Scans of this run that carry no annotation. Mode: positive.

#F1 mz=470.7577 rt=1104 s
**+++ >50%** 120.0825
**++ 15-50%** 147.1132,207.1166,233.1713,248.1633,261.1636,446.2603,470.7634
**+ <15%** 181.0963,230.1579,234.1655,300.1606,349.2067,410.8469,428.8463,430.8451,447.2681,461.7565

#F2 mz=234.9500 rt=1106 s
**+++ >50%** 198.9326,216.9424,234.9520
**++ 15-50%** 156.9762,214.9429
**+ <15%** 47.0592,146.9176,152.9552,168.9189,180.9197,184.9691,195.9189,200.9519,204.9101,205.9274,218.9413,230.9305,231.9462

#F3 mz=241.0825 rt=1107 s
**+++ >50%** 241.0837
**++ 15-50%** 139.0511,181.0668,203.0753,212.0791
**+ <15%** 117.0404,125.0422,152.0639,159.0505,161.0687,163.0280,168.0582,180.9568,190.0653,200.9282,211.0949,213.0774,233.9536

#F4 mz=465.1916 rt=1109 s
**+++ >50%** 407.1905,465.1960
**+ <15%** 349.1826,350.1846,408.1937,409.1952

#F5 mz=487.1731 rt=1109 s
**+++ >50%** 487.1738
**++ 15-50%** 392.8351,410.8428,429.1687,446.8577,464.8777
**+ <15%** 207.0447,279.0883,314.8557,332.8675,332.8734,333.8881,368.8854,428.8505,430.1726,442.8406,448.8699,465.8629

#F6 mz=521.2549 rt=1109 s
**+++ >50%** 521.2558
**++ 15-50%** 498.4886
**+ <15%** 228.2323,329.9039,332.1430,370.8490,421.8916,433.4945,441.3283,460.8697,462.4973,490.8697,492.7700,497.5880,507.5076,513.0331,518.2207,519.2329

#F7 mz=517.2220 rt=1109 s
**+++ >50%** 517.2243
**++ 15-50%** 430.7337
**+ <15%** 130.1102,227.1732,377.0851,386.1968,391.8042,396.1727,406.7288,413.0281,429.4432,430.2326,431.9146,439.8385,444.2442,462.0826,490.4865,494.8023

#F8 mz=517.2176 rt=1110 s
**+++ >50%** 517.2227
**+ <15%** 129.0993,199.1816,201.1193,246.1291,300.1094,362.8703,365.2007,377.9933,417.8344,418.7209,419.7101,433.7983,450.2825,480.4784,493.9009,494.7408,498.4935

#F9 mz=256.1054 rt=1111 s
**+++ >50%** 256.1089
**++ 15-50%** 161.0636,183.0762,205.0892,212.9233,214.9178,216.9420,230.9362,234.9492,235.9491,236.9460,252.9623
**+ <15%** 146.0448,194.9089,198.9302,217.9393,227.1044,250.9338

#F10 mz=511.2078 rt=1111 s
**+++ >50%** 189.0473,233.0713,509.1649
**++ 15-50%** 121.0833,255.7980,260.0927,321.1248,347.0467,362.2053,364.6804,365.1982,392.4186,409.1709,413.8167,438.4181,448.2581,466.1431,474.9583

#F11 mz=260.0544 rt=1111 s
**+++ >50%** 234.9495,260.0569
**++ 15-50%** 198.9332,212.9216,216.9417,244.9390
**+ <15%** 115.0030,145.0211,156.9388,157.0774,201.9473,221.0754,226.9305,236.9499,238.9198,248.9489,252.9441,252.9722

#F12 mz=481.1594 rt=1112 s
**+++ >50%** 481.1625
**++ 15-50%** 277.1004,423.1559
**+ <15%** 159.0295,163.0310,177.0396,201.0887,203.0619,247.0852,251.0798,365.1405,379.1332,379.9784,390.3297,418.1632,420.5164,460.8994,479.2371

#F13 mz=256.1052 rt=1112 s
**+++ >50%** 256.1088
**++ 15-50%** 161.0635,198.9303,205.0926,216.9431,227.1045,234.9512
**+ <15%** 139.0480,146.0406,183.0768,199.9347,203.0749,203.9111,207.0525,217.9344,235.9448,248.9452,252.9517

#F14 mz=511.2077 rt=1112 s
**+++ >50%** 511.2103
**+ <15%** 189.0432,207.0525,212.0838,247.0842,259.0839,277.1024,303.1016,365.1471,389.8310,401.3696,430.4572,450.1259,453.2024,454.8435,468.9846,495.1074,509.1602

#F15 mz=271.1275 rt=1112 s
**+++ >50%** 271.1299
**++ 15-50%** 139.0484
**+ <15%** 152.0679,161.0646,183.0814,188.0670,189.0426,207.0477,214.9239,218.1080,230.9324,232.9144,232.9429,239.9403,251.0838,251.9299,257.9353,262.9281

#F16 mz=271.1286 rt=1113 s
**+++ >50%** 271.1302
**+ <15%** 139.0520,145.0240,152.0609,161.0644,183.0757,189.0403,203.9207,207.0491,214.9174,219.0824,227.0997,228.9318,233.0695,249.1199,251.0807,251.9090,269.1101

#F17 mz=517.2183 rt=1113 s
**+++ >50%** 517.2233
**+ <15%** 131.0103,151.0643,195.0697,201.1225,229.1281,291.1768,309.1238,387.1945,389.1914,428.3947,436.8371,441.4743,441.8195,443.1929,454.4641,457.7632,500.2633

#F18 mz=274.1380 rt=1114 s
**+++ >50%** 234.9528
**++ 15-50%** 180.9483,198.9295,214.9199,216.9409,252.9633,257.9664,274.1400
**+ <15%** 94.0405,152.9543,198.9537,199.9361,232.9277,233.0706,236.9553,260.9095,269.9192,272.1326

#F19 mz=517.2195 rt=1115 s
**+++ >50%** 517.2228
**+ <15%** 165.0611,263.9155,290.1768,327.1487,389.8796,394.3859,420.2448,431.7410,439.8216,450.3410,451.7936,477.1400,480.7993,497.8716,498.4865,503.3193,506.9313

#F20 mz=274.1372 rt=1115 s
**+++ >50%** 234.9509
**++ 15-50%** 198.9323,216.9410,252.9635,257.9685,274.1389
**+ <15%** 153.0625,170.9300,176.0743,199.9304,217.9432,230.9396,232.9411,235.9552,236.9566,239.9417,260.9132,272.1362

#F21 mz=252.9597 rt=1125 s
**+++ >50%** 234.9529
**++ 15-50%** 198.9297,216.9408,239.9396
**+ <15%** 158.9293,172.9660,176.9058,180.9137,194.9054,195.9071,212.9203,214.9217,230.9306,232.9388,235.9483,236.9477,241.9313,248.9360

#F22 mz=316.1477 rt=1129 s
**+++ >50%** 316.1500
**+ <15%** 180.9454,191.0448,233.0619,234.0683,249.8980,251.0623,252.8674,267.9121,269.1047,274.9217,278.0192,278.9037,290.8908,292.1424,295.9103,296.9161,297.8929

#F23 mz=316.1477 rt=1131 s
**+++ >50%** 316.1491
**+ <15%** 161.0689,180.9520,243.8588,250.0460,257.8939,258.9089,260.9275,262.8984,263.9022,267.9119,276.9030,278.9118,291.9048,295.9043,296.9204,297.8993,314.1440

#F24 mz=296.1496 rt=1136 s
**+++ >50%** 296.1526
**++ 15-50%** 214.9172,232.9290,269.9209
**+ <15%** 106.0546,116.0331,140.9176,158.9245,224.8927,225.9039,234.8991,243.0105,251.9158,258.9088,268.9526,270.9178,272.9003,294.1396

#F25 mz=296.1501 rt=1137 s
**+++ >50%** 296.1540
**+ <15%** 170.1157,176.9334,193.0454,196.0916,214.9193,215.1669,232.9298,237.8988,250.9116,251.0706,258.8996,260.9203,261.9217,262.9410,287.9526,293.1428,294.1443

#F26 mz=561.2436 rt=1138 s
**+++ >50%** 561.2449
**+ <15%** 239.0898,297.0980,392.6816,397.8914,425.8491,438.3422,439.1667,462.2571,465.9191,466.2836,478.4083,479.3568,480.7812,484.3013,500.3317,519.5374,547.3273

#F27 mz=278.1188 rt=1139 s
**+++ >50%** 234.9531,278.1201
**++ 15-50%** 152.0603,180.9461,198.9304,216.9429,218.9309,227.1025,236.9470,257.9706
**+ <15%** 152.9642,159.0488,168.0578,195.9121,200.9337,205.0882,213.9221,252.9610

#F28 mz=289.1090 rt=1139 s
**+++ >50%** 289.1108
**++ 15-50%** 230.9312,233.0695
**+ <15%** 190.0460,195.9121,211.9415,215.0506,218.1105,220.9354,224.8995,245.9321,251.0815,257.9259,265.9219,266.0642,273.9141,284.9314,286.9330

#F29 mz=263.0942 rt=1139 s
**+++ >50%** 263.0975
**++ 15-50%** 146.0405,161.0587,244.9333
**+ <15%** 139.0495,159.0450,163.0300,180.9463,183.0794,203.0753,212.0772,225.0868,226.9175,230.9272,232.9415,234.0884,240.0907,261.1182

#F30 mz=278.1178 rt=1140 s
**+++ >50%** 234.9527,278.1197
**++ 15-50%** 198.9301,216.9407,257.9652
**+ <15%** 134.9425,146.0437,161.0630,180.9459,195.9147,205.0918,217.9434,227.1044,235.9526,236.9462,238.9518,252.9623,253.9552

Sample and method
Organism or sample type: Homo sapiens
Mass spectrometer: maXis
Study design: Metabolomics of human cystic fibrosis lung tissue samples analysed by mass spectrometry.
Sample: method: maXis instrument; material: lung tissue; clinical group: cystic fibrosis
Title: CysticFibrosis LungTissue
Accession: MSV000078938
